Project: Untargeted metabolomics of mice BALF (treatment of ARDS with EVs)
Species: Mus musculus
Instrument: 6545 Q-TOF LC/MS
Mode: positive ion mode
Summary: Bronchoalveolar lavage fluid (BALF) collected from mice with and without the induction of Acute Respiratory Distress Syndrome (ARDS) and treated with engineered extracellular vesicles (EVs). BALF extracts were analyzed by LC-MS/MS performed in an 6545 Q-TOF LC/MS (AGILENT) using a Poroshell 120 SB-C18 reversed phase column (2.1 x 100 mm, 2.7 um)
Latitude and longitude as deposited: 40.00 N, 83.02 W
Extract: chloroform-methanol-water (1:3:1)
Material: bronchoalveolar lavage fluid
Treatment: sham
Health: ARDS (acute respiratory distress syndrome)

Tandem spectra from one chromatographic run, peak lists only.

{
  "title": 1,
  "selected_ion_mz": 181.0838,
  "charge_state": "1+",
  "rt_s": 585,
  "mz": [162.9386,148.9682,134.9384,121.0079,118.9544,116.9838,116.9318,97.0306,95.0850,84.9595,81.0715,72.9864,67.0523],
  "RelativeIntensity": [71,166,53,373,105,167,150,163,86,999,112,232,63]
}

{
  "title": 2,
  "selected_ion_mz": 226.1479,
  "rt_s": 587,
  "mz": [226.1465,208.0156,200.9444,194.9661,194.9351,194.8928,193.9465,191.0422,185.1072,184.0975,180.9458,175.1172,122.0669,105.0306],
  "RelativeIntensity": [999,49,24,63,27,25,54,30,44,71,57,43,113,57]
}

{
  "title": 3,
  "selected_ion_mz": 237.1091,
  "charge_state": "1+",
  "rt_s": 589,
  "mz": [237.1097,218.9580,204.9817,204.9590,204.9277,200.9300,190.9372,180.9371,172.9529,160.9741,128.9659,97.9946,86.0982,84.9601],
  "RelativeIntensity": [666,447,475,272,475,288,311,379,527,295,805,385,322,999]
}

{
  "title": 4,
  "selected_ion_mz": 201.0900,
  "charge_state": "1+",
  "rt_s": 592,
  "mz": [190.8817,171.0075,136.9335,122.9660,113.0262,97.0444,84.9592,58.9588,56.9646],
  "RelativeIntensity": [356,69,999,185,270,50,63,289,60]
}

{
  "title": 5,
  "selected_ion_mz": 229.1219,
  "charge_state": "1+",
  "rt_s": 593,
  "mz": [229.1236,211.0849,178.8806,157.0488,141.0766,69.0298],
  "RelativeIntensity": [999,566,45,241,249,82]
}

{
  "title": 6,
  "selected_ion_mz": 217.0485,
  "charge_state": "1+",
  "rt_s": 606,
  "mz": [198.9342,180.9693,156.1775,154.9956,154.1053,152.9572,111.8893,100.9560,83.0138],
  "RelativeIntensity": [999,600,737,238,109,752,559,521,469]
}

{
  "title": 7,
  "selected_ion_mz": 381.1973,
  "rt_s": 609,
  "mz": [381.1959,373.2035,371.8569,366.9512,362.8860,357.3839,349.0650,348.8845,335.0271,334.9513,330.9493,321.0623,303.0071,233.7656],
  "RelativeIntensity": [999,18,29,40,16,14,18,17,18,46,17,27,15,13]
}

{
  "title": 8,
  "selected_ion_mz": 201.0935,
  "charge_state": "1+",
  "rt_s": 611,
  "mz": [156.9552,155.0034,150.9861,136.9312,127.0320,124.9430,124.8980,118.9203,111.0433,101.0598,84.9591,83.0472,56.9640,55.0541],
  "RelativeIntensity": [134,235,193,836,185,123,229,460,726,324,338,175,124,999]
}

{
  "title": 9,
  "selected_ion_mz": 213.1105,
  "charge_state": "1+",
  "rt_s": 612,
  "mz": [195.1049,177.0264,174.8785,168.9283,163.0151,149.1312,148.9612,147.0215,134.9432,118.9803,98.9763,95.0134,84.9602,59.0467],
  "RelativeIntensity": [206,176,171,89,522,260,147,79,188,51,153,161,999,422]
}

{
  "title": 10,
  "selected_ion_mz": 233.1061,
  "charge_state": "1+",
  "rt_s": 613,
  "mz": [233.1052,215.9427,215.0878,200.9350,189.0373,186.9073,166.1078,160.9365,158.9279,148.0871,136.9308,134.9405,125.9760,84.9597],
  "RelativeIntensity": [999,171,100,189,71,135,135,165,209,165,420,125,178,134]
}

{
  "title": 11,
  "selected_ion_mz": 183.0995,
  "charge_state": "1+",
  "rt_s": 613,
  "mz": [150.9145,139.0524,137.1003,136.9313,133.0269,132.9024,118.9231,111.0405,111.0107,109.0344,108.9610,106.9700,103.0134,98.9765],
  "RelativeIntensity": [107,966,210,693,527,589,368,539,202,455,999,595,660,396]
}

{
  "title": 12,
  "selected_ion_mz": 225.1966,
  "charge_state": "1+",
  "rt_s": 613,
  "mz": [225.1973,207.0887,206.9702,196.9164,188.8779,178.9278,162.9653,160.9370,155.1203,132.0791,111.0783,95.0873,93.0706,84.9597],
  "RelativeIntensity": [351,151,449,219,324,278,122,152,170,349,162,669,229,999]
}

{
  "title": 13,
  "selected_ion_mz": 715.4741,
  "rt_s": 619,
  "mz": [715.4739,713.6710,713.5974,713.5377,713.3165,713.1412,713.0097,710.7649,698.5743,698.3223,688.5466,671.5017,656.3725,605.4079],
  "RelativeIntensity": [999,67,22,85,53,36,28,53,52,15,38,52,17,14]
}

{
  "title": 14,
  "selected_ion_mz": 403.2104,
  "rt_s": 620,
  "mz": [403.2118,397.8599,397.1825,395.2305,385.8549,385.0110,384.8744,372.2126,371.8893,371.6552,356.8069,352.8587,338.9533,284.1367],
  "RelativeIntensity": [999,14,19,39,9,11,12,17,25,17,20,10,15,11]
}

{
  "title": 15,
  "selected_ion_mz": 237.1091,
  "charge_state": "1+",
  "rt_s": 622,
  "mz": [219.0162,218.9597,218.9360,218.9085,208.8776,204.9609,201.0044,192.9393,170.9384,119.0833,100.1119,84.9589,82.0616,69.0685],
  "RelativeIntensity": [999,325,865,268,253,341,319,240,390,405,542,342,357,400]
}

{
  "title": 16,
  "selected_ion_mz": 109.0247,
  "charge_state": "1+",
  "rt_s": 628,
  "mz": [106.9539,92.9914,89.0186,84.9584,79.0113,76.9974,76.9281,67.0525,61.0257,59.0062,58.9623],
  "RelativeIntensity": [63,94,92,46,146,999,215,179,125,61,135]
}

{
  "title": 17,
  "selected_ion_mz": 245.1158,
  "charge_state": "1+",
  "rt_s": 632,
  "mz": [227.0604,198.8977,196.9510,195.0661,184.1695,181.1201,180.8812,177.9090,157.0523,113.0277,111.0113,100.1093,98.9732,84.9586],
  "RelativeIntensity": [375,393,243,613,313,433,312,492,439,999,383,678,283,278]
}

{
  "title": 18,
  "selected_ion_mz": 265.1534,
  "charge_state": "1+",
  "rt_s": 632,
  "mz": [265.1513,233.0758,221.8977,219.1458,218.9022,215.0640,194.9061,187.0696,136.9279,117.0670,116.0164,96.9919,84.9597,71.0505],
  "RelativeIntensity": [651,197,82,999,273,102,213,238,111,273,172,208,98,109]
}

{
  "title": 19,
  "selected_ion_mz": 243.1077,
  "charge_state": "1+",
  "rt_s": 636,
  "mz": [211.0790,199.0767,198.1501,193.0706,192.9374,190.9392,170.1514,155.0892,100.0757,88.1092,84.9595,83.0490,71.0825,67.0541],
  "RelativeIntensity": [898,97,221,999,351,101,545,99,220,103,164,287,156,159]
}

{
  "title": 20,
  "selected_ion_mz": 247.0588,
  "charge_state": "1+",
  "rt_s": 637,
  "mz": [215.0732,214.9197,196.9403,196.8956,193.0730,188.9362,182.9617,170.9285,140.9124,135.0782,95.0841,84.9584,71.0618,55.0171],
  "RelativeIntensity": [409,942,935,373,999,450,738,769,900,975,456,583,937,568]
}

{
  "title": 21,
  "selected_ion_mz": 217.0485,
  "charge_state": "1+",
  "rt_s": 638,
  "mz": [190.0801,182.9361,181.1001,181.0110,173.0238,171.1582,166.9918,152.9801,127.0005,112.0468,86.0940,58.0653,56.9655,55.0530],
  "RelativeIntensity": [246,843,289,327,332,858,348,999,200,599,851,547,453,193]
}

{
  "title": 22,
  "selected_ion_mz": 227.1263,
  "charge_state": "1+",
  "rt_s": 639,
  "mz": [223.0011,208.9666,195.0973,194.9338,182.1602,174.9848,150.9095,150.8708,136.9338],
  "RelativeIntensity": [74,396,931,999,220,182,48,464,97]
}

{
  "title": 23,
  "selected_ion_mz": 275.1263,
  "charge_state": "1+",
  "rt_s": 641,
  "mz": [275.1260,256.9504,242.9856,239.9220,229.1252,224.9743,220.9790,211.0598,167.0171,162.0424,128.9873,121.1015,116.0676,100.1142],
  "RelativeIntensity": [999,252,121,199,117,224,95,79,170,79,79,172,73,175]
}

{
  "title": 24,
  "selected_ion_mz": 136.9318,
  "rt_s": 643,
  "mz": [136.9324,122.8820,121.0249,119.0095,118.9196,109.9201,105.0084,92.9647,90.9464,89.0228,88.9976,74.9321,55.0541],
  "RelativeIntensity": [999,10,113,246,21,16,29,22,58,11,158,50,77]
}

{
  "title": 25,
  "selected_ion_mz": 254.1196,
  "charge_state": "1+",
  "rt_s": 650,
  "mz": [254.1214,231.1556,226.8950,212.8554,204.9784,189.9085,188.8234,162.9275,148.1145,122.0519,116.1324,93.9767,85.9635,81.0250],
  "RelativeIntensity": [999,338,156,196,150,223,257,224,97,353,80,399,165,390]
}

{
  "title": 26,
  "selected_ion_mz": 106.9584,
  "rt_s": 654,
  "mz": [106.9583,97.9592,89.0191,84.9589,78.9252,77.0185,75.0034,74.9310,62.9974,55.9457],
  "RelativeIntensity": [421,479,357,333,148,724,324,999,239,304]
}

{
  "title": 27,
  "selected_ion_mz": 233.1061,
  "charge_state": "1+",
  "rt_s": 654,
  "mz": [233.1074,218.8586,215.9740,214.9802,200.9092,187.0450,183.0317,137.0972,136.9290,129.0048,119.0485,113.9077,84.9596,58.0619],
  "RelativeIntensity": [869,97,217,214,228,95,196,247,452,324,169,485,999,158]
}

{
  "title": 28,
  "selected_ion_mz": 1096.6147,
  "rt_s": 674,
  "mz": [1096.6184,1093.6758,1092.9321,1088.8679,1084.1785,1084.0287,1080.8716,1055.6740,1003.9458,989.1563,980.5383,945.9583,911.2765,842.1694],
  "RelativeIntensity": [999,39,39,27,12,40,15,38,21,6,11,40,13,9]
}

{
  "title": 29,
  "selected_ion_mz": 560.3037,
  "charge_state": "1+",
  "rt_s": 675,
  "mz": [560.3022,551.7898,551.2927,538.2879,505.3304,502.1412,348.1115,315.1961,214.1306,167.0826,149.0958,105.0702,97.0642,81.0692],
  "RelativeIntensity": [999,13,23,43,15,21,18,15,26,16,14,38,21,22]
}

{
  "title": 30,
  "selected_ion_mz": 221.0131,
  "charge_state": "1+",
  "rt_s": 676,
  "mz": [203.1094,175.0438,175.0065,156.9615,131.0177,89.0615,84.9610],
  "RelativeIntensity": [46,71,999,185,495,178,133]
}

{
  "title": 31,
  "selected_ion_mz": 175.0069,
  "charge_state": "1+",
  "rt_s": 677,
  "mz": [175.0081,133.0641,131.0190,129.0694,126.9644,119.0880,87.0120,84.9612,78.9240],
  "RelativeIntensity": [587,131,999,177,65,101,80,329,74]
}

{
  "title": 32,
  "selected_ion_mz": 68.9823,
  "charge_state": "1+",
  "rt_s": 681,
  "mz": [69.0269,68.9818],
  "RelativeIntensity": [77,999]
}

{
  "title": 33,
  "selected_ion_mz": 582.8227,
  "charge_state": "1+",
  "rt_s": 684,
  "mz": [582.8273,560.3057,131.0868],
  "RelativeIntensity": [999,16,8]
}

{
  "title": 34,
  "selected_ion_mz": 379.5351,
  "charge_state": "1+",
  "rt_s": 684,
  "mz": [364.8583,347.1394,321.1245,320.1129,309.8428,262.1237,260.1464,233.0703,218.0997,210.1061,207.0526,139.0360,102.0669,89.0604],
  "RelativeIntensity": [175,284,251,159,237,686,161,425,157,275,143,164,139,999]
}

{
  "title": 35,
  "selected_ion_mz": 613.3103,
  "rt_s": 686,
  "mz": [613.3115,609.0107,607.5438,593.7922,590.8076,590.3068],
  "RelativeIntensity": [999,9,9,9,94,185]
}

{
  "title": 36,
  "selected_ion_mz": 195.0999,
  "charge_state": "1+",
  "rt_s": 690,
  "mz": [177.0338,158.8990,148.9557,142.9503,139.0484,139.0049,136.0445,130.9462,91.0544,85.8939,84.9607,80.0577,71.9943],
  "RelativeIntensity": [794,235,151,612,68,999,181,354,313,80,595,273,152]
}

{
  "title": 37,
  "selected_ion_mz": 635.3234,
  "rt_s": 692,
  "mz": [635.3250,631.8663,612.8215,612.3200,599.8605,521.3041],
  "RelativeIntensity": [999,11,63,213,11,11]
}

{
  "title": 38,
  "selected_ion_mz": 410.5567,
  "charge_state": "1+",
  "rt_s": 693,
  "mz": [373.1339,333.1931,326.8989,263.1036,243.1197,240.1208,209.1071,195.0574,178.1192,177.1102,175.0531,131.0267,111.0403,89.0610],
  "RelativeIntensity": [396,181,265,476,415,786,378,187,179,359,681,346,999,574]
}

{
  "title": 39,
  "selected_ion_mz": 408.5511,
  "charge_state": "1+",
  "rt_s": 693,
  "mz": [394.2179,393.8723,365.1465,321.1264,277.0933,240.1153,218.1092,218.0964,188.1044,177.1146,175.0524,89.0579,87.0419,73.0666],
  "RelativeIntensity": [628,559,240,585,291,238,356,395,212,254,204,999,228,206]
}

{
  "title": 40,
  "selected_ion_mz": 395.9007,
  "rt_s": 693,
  "mz": [395.9001,305.1556,301.8384,287.1649,265.1627,210.1157,199.1268,188.1023,177.1147,133.0875,111.0693,89.0583,73.0639],
  "RelativeIntensity": [999,9,28,11,20,11,16,22,22,24,18,25,7]
}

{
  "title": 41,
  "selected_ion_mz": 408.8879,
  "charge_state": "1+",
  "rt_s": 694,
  "mz": [408.8874,394.2070,393.8705,372.6992,277.0965,240.1098,233.0673,218.0956,196.0869,177.1114,161.0687,133.0859,89.0587,81.0319],
  "RelativeIntensity": [999,28,116,29,32,44,33,35,49,55,36,33,75,24]
}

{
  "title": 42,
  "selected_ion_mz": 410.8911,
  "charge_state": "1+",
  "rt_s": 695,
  "mz": [410.8916,285.1170,221.1047,209.0766,195.0615,188.1022,177.1130,176.0560,133.0554,125.0584,111.0402,107.0058,90.0633,89.0617],
  "RelativeIntensity": [999,141,190,272,513,252,176,196,403,167,589,186,345,354]
}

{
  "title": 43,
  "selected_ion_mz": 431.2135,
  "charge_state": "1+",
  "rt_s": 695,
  "mz": [419.1951,416.2148,415.8782,406.8573,333.1321,321.1190,277.0964,234.0763,233.0695,203.0596,189.0443,160.9881,145.0165,79.0558],
  "RelativeIntensity": [174,383,999,107,93,143,345,185,981,85,380,99,261,121]
}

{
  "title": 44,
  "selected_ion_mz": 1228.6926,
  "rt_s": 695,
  "mz": [1228.6934,1226.9386,1226.8503,1226.6915,1226.4840,1225.3687,1225.2316,1188.5654,1085.8622,1085.7563,1075.6372,1075.4823,818.9163,490.3001],
  "RelativeIntensity": [999,44,9,53,47,19,13,8,11,48,9,49,17,13]
}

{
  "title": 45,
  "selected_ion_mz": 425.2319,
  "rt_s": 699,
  "mz": [425.2309,419.4174],
  "RelativeIntensity": [999,6]
}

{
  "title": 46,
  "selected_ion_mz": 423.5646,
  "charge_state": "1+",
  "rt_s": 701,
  "mz": [408.8852,366.1504,293.1400,285.1465,277.0953,259.0844,240.1123,196.0880,177.1115,134.0903,133.0861,100.9918,89.0604,67.0141],
  "RelativeIntensity": [414,217,150,141,293,177,512,561,220,252,603,221,999,394]
}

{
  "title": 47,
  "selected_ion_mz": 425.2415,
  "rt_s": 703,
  "mz": [422.7624,418.9063,397.2422,375.2373,342.1945,309.6922,287.8305,287.1720,232.1293,210.1160,199.1260,177.1138,133.0873,89.0605],
  "RelativeIntensity": [492,341,314,391,259,269,303,263,354,311,282,936,881,999]
}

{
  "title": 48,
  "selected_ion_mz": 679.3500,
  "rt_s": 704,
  "mz": [679.3502,657.3342,656.9165,656.8494,656.3474,626.7109,577.7124],
  "RelativeIntensity": [999,16,10,90,222,20,16]
}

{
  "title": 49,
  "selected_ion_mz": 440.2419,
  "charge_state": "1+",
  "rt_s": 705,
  "mz": [440.2415,391.2061,263.1081,238.1503,195.0596,179.1274,177.1111,175.0541,134.0859,133.0879,111.0420,99.0312,89.0593,80.0519],
  "RelativeIntensity": [999,27,25,20,46,18,38,39,21,28,128,40,147,32]
}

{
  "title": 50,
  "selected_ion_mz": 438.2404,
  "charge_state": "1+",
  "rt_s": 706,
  "mz": [438.2355,423.2247,409.1715,394.2122,278.1022,262.1239,233.0715,177.1131,174.0719,144.0775,133.0858,89.0610,73.9819,67.0152],
  "RelativeIntensity": [999,59,19,29,20,35,35,45,34,32,91,150,21,88]
}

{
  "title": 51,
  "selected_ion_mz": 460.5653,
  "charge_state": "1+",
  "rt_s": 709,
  "mz": [445.2293,430.8859,416.2120,277.0963,259.0878,233.0718,209.1669,196.0880,195.0581,189.0440,175.0552,166.0824,133.0835,89.0608],
  "RelativeIntensity": [845,286,331,219,215,999,192,233,284,431,310,334,324,686]
}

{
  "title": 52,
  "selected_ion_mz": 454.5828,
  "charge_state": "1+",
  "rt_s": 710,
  "mz": [307.1434,241.1211,217.0903,195.0630,193.0344,177.1102,175.0547,157.0802,133.0875,113.0153,111.0403,89.0596,71.0475,67.0131],
  "RelativeIntensity": [495,401,389,342,198,226,543,376,999,215,510,933,199,368]
}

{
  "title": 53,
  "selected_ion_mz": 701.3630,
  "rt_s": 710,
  "mz": [701.3638,698.8790,678.8608,678.3619,645.9167,634.5394,595.9719],
  "RelativeIntensity": [999,18,58,160,13,18,19]
}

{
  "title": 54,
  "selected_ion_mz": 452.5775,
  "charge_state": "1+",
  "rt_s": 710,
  "mz": [438.2312,437.8956,365.1460,309.1606,293.1466,240.1151,166.0919,144.0775,133.0864,131.0731,102.0687,89.0601,73.0651,67.0147],
  "RelativeIntensity": [332,616,296,443,337,307,317,977,790,448,614,999,597,368]
}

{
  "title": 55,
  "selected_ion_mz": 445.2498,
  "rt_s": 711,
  "mz": [445.2506,440.2818,440.2565,439.9236,438.9455,433.2767,416.2346,321.8420,277.8208,263.1331,175.0847,133.0863,87.0448],
  "RelativeIntensity": [999,23,15,40,11,11,13,13,14,11,5,17,8]
}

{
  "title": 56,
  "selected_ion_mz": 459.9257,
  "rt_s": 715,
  "mz": [459.9259,454.9322,439.9258,439.2444,387.4163,350.1798,263.1353,188.1020,133.0868,89.0592],
  "RelativeIntensity": [999,6,6,12,7,9,8,12,11,7]
}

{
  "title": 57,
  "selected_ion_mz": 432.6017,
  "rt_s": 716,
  "mz": [415.2470,397.7471,353.2165,309.6949,309.1944,291.9602,287.1740,265.1667,243.1513,221.1388,199.1276,177.1139,133.0855,80.0536],
  "RelativeIntensity": [141,180,280,230,538,258,150,999,665,828,396,601,799,363]
}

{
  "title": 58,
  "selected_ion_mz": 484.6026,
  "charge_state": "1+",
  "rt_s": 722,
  "mz": [469.9108,421.2280,255.1506,195.0624,155.0670,144.0700,133.0857,124.0820,117.0928,111.0412,102.0672,89.0594,87.0423,67.0161],
  "RelativeIntensity": [82,93,194,153,146,89,565,193,214,277,117,999,117,218]
}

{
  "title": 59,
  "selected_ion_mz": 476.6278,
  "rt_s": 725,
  "mz": [419.2556,411.9149,375.2329,353.7229,309.1920,287.1781,265.1660,243.1555,221.1398,199.1266,177.1135,155.1003,133.0870,89.0590],
  "RelativeIntensity": [151,113,169,109,550,292,774,999,593,304,369,186,476,128]
}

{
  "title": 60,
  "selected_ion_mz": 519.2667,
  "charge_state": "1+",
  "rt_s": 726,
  "mz": [516.2891,504.5980,504.2690,504.2288,503.9314,489.5912,489.2563,487.2521,474.9128,445.8851,401.1897,277.0977,233.0716,189.0449],
  "RelativeIntensity": [51,396,650,64,999,172,266,46,90,51,42,156,308,121]
}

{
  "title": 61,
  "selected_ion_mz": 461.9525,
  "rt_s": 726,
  "mz": [461.9531,419.2247,331.2033,324.2067,287.1775,279.8428,265.1643,243.1542,221.1405,177.1145,168.1077,155.0994,133.0840,111.0729],
  "RelativeIntensity": [999,17,12,16,23,12,42,37,44,18,13,16,14,16]
}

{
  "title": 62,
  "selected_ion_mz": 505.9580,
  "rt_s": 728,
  "mz": [505.9576,491.2718,489.9138,485.2838,188.1033],
  "RelativeIntensity": [999,8,7,6,6]
}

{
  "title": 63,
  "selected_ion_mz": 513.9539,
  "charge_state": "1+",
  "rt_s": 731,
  "mz": [513.9528,499.2814,484.2673,199.0928,188.0954,175.0536,166.0851,133.0859,133.0548,111.0401,89.0589,80.0554,73.0660,67.0147],
  "RelativeIntensity": [999,21,24,20,15,20,18,39,16,20,82,23,25,30]
}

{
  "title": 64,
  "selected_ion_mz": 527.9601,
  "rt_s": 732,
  "mz": [527.9603,522.2750,515.2742,513.2781,512.2689,511.9333],
  "RelativeIntensity": [999,5,6,5,8,10]
}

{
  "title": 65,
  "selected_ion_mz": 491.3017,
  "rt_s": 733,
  "mz": [491.3024,455.9458,419.2561,331.7065,331.2040,309.1956,287.1779,265.1646,244.1548,243.1512,221.1391,177.1113,146.0941,133.0860],
  "RelativeIntensity": [999,9,8,8,10,23,12,29,7,21,48,10,11,26]
}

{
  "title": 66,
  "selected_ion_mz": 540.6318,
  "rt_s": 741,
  "mz": [540.6315,538.8011,538.5124,535.3300,535.2945,534.6383,528.2861,526.2952,520.9891,520.6495,386.2137,265.1643,232.1323,133.0889],
  "RelativeIntensity": [999,11,8,24,18,10,12,14,32,32,8,15,20,20]
}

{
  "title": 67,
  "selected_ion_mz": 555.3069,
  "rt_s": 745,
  "mz": [555.3068,548.9877,541.3260,536.0052,535.3275,524.1591,520.6601,471.3439,461.9966,383.7491,331.1968,221.1391,199.1218,133.0828],
  "RelativeIntensity": [999,16,7,13,11,8,17,12,11,11,10,14,15,8]
}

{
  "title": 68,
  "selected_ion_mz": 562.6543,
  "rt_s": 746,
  "mz": [562.6544,558.6281,547.9764,542.9855,542.6587,322.1982,261.1238,233.7933,210.1136,188.1009,177.1123,175.0840,133.0835,89.0587],
  "RelativeIntensity": [999,13,14,14,15,17,11,18,16,20,15,11,19,18]
}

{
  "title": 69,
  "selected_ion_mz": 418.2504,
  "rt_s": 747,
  "mz": [418.2513,346.2063,326.1896,302.1740,287.6843,287.1711,265.1632,243.1505,236.1277,221.1394,213.7873,155.1001,133.0861,87.0460],
  "RelativeIntensity": [999,29,30,32,38,53,72,52,36,73,31,33,38,33]
}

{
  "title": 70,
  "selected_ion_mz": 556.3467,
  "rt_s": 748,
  "mz": [556.3456,550.6731,550.3239,550.0009,535.9987,353.2127,344.2233,265.1654,243.1525,221.1412,199.1259,177.1162,133.0869,89.0599],
  "RelativeIntensity": [999,38,29,61,29,38,29,27,31,53,46,49,50,42]
}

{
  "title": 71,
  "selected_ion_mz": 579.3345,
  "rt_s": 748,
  "mz": [579.3350,572.6617,572.3736,571.9840,564.6503,563.3044,557.6453,544.3084,543.9681,470.9268,320.1878,276.1622,177.1156],
  "RelativeIntensity": [999,6,11,5,6,23,6,7,11,5,7,6,7]
}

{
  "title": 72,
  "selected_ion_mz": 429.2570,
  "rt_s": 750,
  "mz": [429.2570,424.5157,424.2695,391.7380,345.8702,309.8560,302.1795,301.8445,287.1684,265.1597,221.1402,210.1211,199.1274,89.0594],
  "RelativeIntensity": [999,24,30,15,31,12,42,27,17,17,18,12,42,17]
}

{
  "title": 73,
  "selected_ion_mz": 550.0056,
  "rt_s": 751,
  "mz": [550.0054,520.6535,507.3028,397.2448,375.2318,353.7220,265.1674,243.1541,221.1383,199.1229,178.1125,177.1081,133.0854,89.0610],
  "RelativeIntensity": [999,9,14,9,14,10,21,23,28,8,9,15,14,19]
}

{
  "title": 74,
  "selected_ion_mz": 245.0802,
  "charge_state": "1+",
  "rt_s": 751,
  "mz": [239.0454,213.0077,199.0481,198.9124,57.0706],
  "RelativeIntensity": [40,560,999,217,613]
}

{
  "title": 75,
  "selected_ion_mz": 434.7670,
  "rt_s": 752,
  "mz": [434.7702,324.2023,323.8676,320.2003,309.1937,294.8516,265.1645,243.1530,221.1394,199.1250,177.1132,133.0855,89.0583,80.0545],
  "RelativeIntensity": [999,28,19,19,66,19,61,52,62,29,62,28,31,21]
}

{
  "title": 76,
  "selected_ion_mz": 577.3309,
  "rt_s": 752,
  "mz": [577.3295,574.0130,572.6812,567.8174,567.1882,557.6753,557.6586,557.3300,556.9954,541.9808,500.0544,307.1689,221.1382,133.0871],
  "RelativeIntensity": [999,23,11,11,20,12,19,20,13,12,11,13,11,25]
}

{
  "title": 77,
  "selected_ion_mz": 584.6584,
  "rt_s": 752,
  "mz": [584.6584,579.6611,579.3551,579.3271,578.6711,575.3820,570.0087,564.6811,540.8228,444.6736,344.2155,221.1361,177.1111,166.0873],
  "RelativeIntensity": [999,8,19,16,19,12,10,16,12,8,9,8,14,15]
}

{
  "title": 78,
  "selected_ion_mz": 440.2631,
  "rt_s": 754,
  "mz": [440.2651,435.5210,435.2723,435.0169,424.5099,331.2004,303.6782,279.8396,243.1669,243.1223,221.1386,210.1168,188.1061,177.1112],
  "RelativeIntensity": [999,61,72,26,21,31,21,17,21,29,37,20,21,24]
}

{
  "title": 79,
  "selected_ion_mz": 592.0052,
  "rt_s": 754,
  "mz": [592.0036,587.0729,577.3299,572.6925,572.3395,572.0462,550.9721,278.1593,160.9472,89.0612,73.0632,71.0501],
  "RelativeIntensity": [999,12,20,8,20,9,8,14,16,22,14,10]
}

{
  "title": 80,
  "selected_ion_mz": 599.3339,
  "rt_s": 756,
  "mz": [599.3331,597.3729,594.0140,593.9769,593.7025,593.3483,580.0058,579.6856,579.3495,579.3301,405.1969],
  "RelativeIntensity": [999,9,12,10,15,14,12,12,19,13,18]
}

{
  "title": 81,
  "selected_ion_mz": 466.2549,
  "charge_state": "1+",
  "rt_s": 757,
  "mz": [466.2547,235.7821,197.0918,191.7712,177.1183,162.0437,141.0821,133.0869,131.0608,102.0667,102.0429,89.0602,80.0528,67.0161],
  "RelativeIntensity": [999,32,45,37,38,33,37,105,48,54,38,93,42,80]
}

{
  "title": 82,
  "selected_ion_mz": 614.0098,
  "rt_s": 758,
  "mz": [614.0078,608.6812,594.7072,594.3419,594.0233,592.3612,561.8142,245.1407,243.1494,89.0571],
  "RelativeIntensity": [999,12,9,17,9,11,19,14,12,9]
}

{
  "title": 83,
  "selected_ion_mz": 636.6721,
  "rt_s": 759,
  "mz": [636.6739,633.7833,630.6597,627.6805,623.4116,621.9984,621.6634,621.3356,617.4074,616.6717,616.3652,615.3432,606.6591,489.8002],
  "RelativeIntensity": [999,25,22,15,25,66,57,166,16,20,20,29,22,26]
}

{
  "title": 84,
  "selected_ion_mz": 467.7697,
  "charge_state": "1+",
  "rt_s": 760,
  "mz": [177.1140,166.0915,144.0773,133.0869,111.0707,111.0585,111.0404,102.0712,90.0640,89.0607,80.0547,73.0642,73.0296,67.0164],
  "RelativeIntensity": [144,155,290,340,92,99,111,104,162,999,83,110,146,145]
}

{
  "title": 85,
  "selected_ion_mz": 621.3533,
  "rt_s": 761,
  "mz": [621.3513,617.7929,614.3687,607.0201,606.7181,606.6614,602.0250,601.6881,600.0009,592.6925,439.2490,240.1084,177.1054,134.0891],
  "RelativeIntensity": [999,23,19,13,25,25,18,20,22,16,12,18,14,14]
}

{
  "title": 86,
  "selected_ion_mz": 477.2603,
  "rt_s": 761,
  "mz": [477.2613,472.5293,472.2650,471.9938,470.2747,466.5130,460.7590,428.0294,419.6867,389.9021,331.2013,234.1218,195.1364,117.0386],
  "RelativeIntensity": [999,22,17,9,17,10,12,9,8,10,26,20,9,12]
}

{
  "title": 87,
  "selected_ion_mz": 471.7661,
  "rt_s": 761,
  "mz": [471.7648,468.0393,467.7768,467.0239,466.7830,457.6814,440.5011,379.8291,324.1772,243.1481,233.1293,232.1297,175.0868,133.0844],
  "RelativeIntensity": [999,35,49,41,25,11,12,18,20,29,18,22,38,33]
}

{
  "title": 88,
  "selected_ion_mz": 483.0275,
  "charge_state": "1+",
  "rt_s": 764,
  "mz": [483.0341,471.7484,262.1174,218.1015,177.1134,166.0897,152.0587,144.0797,133.0870,131.0606,111.0575,102.0720,89.0603,67.0156],
  "RelativeIntensity": [88,88,69,76,101,114,81,173,327,113,70,70,999,193]
}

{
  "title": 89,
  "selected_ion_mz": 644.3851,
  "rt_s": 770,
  "mz": [644.3895,637.4468,636.8538,612.9585,566.0038,353.2169,270.8411,254.1444,221.1327,210.1173,155.0986,117.0895,89.0603,67.0151],
  "RelativeIntensity": [999,44,25,27,23,25,18,34,21,30,19,27,30,23]
}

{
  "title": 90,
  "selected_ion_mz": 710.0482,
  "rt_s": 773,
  "mz": [710.0494,704.8408,704.4106,702.6934,701.9668,701.1747,695.3778,695.0448,694.7097,676.6835,627.8105,187.8503],
  "RelativeIntensity": [999,22,12,10,9,14,27,91,178,9,7,10]
}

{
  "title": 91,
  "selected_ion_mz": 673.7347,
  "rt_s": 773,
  "mz": [673.7341,668.7168,667.7193,661.2514,658.4898,578.9775,550.0206,265.1430,254.1531,188.1039,161.1148,133.0873,89.0595,67.0155],
  "RelativeIntensity": [999,12,15,25,23,11,10,24,23,20,11,13,34,12]
}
